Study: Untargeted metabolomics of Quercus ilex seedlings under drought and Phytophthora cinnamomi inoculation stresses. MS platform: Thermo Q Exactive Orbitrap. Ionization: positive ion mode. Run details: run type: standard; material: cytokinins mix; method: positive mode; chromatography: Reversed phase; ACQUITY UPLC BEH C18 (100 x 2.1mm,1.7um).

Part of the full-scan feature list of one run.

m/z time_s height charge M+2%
118.086 10 5.6e6 - -
134.996 12 1.9e6 - -
159.969 21 9.9e6 - -
184.985 21 3.9e6 - -
161.969 21 3.7e6 - -
143.959 21 2.7e6 - -
216.919 21 2.1e6 - -
116.972 21 1.8e6 - -
230.935 21 1.7e6 - -
163.965 21 1.5e6 - -
150.969 22 1.7e7 - -
104.963 22 9.8e6 - -
191.971 22 6.7e6 - -
136.953 22 4.3e6 - -
167.971 22 4.2e6 - -
122.974 22 3.9e6 - -
175.985 22 2.7e6 - -
90.947 22 2.3e6 - -
205.987 22 2.0e6 - -
178.963 22 1.8e6 - -
214.988 22 1.6e6 - -
186.981 22 1.6e6 - -
167.013 23 2.3e7 - -
181.028 23 1.4e7 - -
190.989 23 7.3e6 - -
134.039 23 5.8e6 - -
200.973 23 4.2e6 - -
204.969 23 3.7e6 - -
203.016 23 3.3e6 - -
218.984 23 3.2e6 - -
130.008 23 3.2e6 - -
84.959 23 2.7e6 - -
149.002 24 8.9e7 1 1
125.039 24 8.7e7 1 35
111.023 24 7.0e7 - -
116.986 24 6.3e7 - -
121.007 24 4.3e7 - -
139.018 24 3.6e7 - -
153.034 24 2.2e7 - -
141.958 24 2.1e7 1 -
132.958 24 2.0e7 1 3
163.018 24 1.7e7 - -
93.013 24 1.6e7 - -
135.023 24 1.0e7 - -
198.985 24 6.6e6 - -
158.003 24 6.3e6 - -
113.964 24 6.2e6 - -
106.992 24 4.6e6 - -
152.997 24 4.5e6 - -
122.081 24 3.2e6 - -
189.000 24 2.6e6 - -
107.028 24 2.4e6 - -
148.018 24 1.8e6 - -
97.007 24 1.7e6 - -
131.974 24 1.6e6 - -
182.902 24 9.7e7 - -
102.970 24 6.6e7 - -
134.996 24 4.8e7 - -
119.019 24 3.8e7 1 14
120.981 24 3.5e7 - -
133.034 24 2.1e7 1 14
154.907 24 1.9e7 - -
155.029 24 1.7e7 - -
141.014 24 1.7e7 - -
113.019 24 1.6e7 - -
148.976 24 1.6e7 - -
181.903 24 1.5e7 - -
200.913 24 1.4e7 - -
125.986 24 1.4e7 1 -
149.012 24 1.4e7 - -
105.003 24 1.4e7 1 17
130.965 24 1.3e7 - -
118.984 24 1.1e7 - -
162.991 24 1.1e7 - -
180.901 24 1.1e7 - -
101.008 24 1.0e7 - -
179.902 24 8.8e6 - -
132.902 24 8.0e6 - -
114.484 24 7.7e6 - -
143.997 24 7.7e6 - -
107.476 24 7.1e6 - -
109.978 24 7.1e6 - -
128.019 24 6.8e6 - -
228.907 24 6.2e6 - -
214.928 24 6.1e6 - -
123.003 24 5.7e6 - -
142.035 24 5.2e6 - -
86.993 24 5.1e6 - -
120.020 24 4.7e6 - -
137.029 24 4.7e6 - -
172.952 24 4.3e6 - -
200.947 24 4.0e6 - -
147.014 24 3.7e6 - -
158.012 24 3.6e6 - -
223.929 24 3.3e6 - -
186.968 24 3.2e6 - -
234.873 24 2.9e6 - -
132.998 24 2.9e6 - -
154.941 24 2.8e6 - -
214.962 24 2.6e6 - -
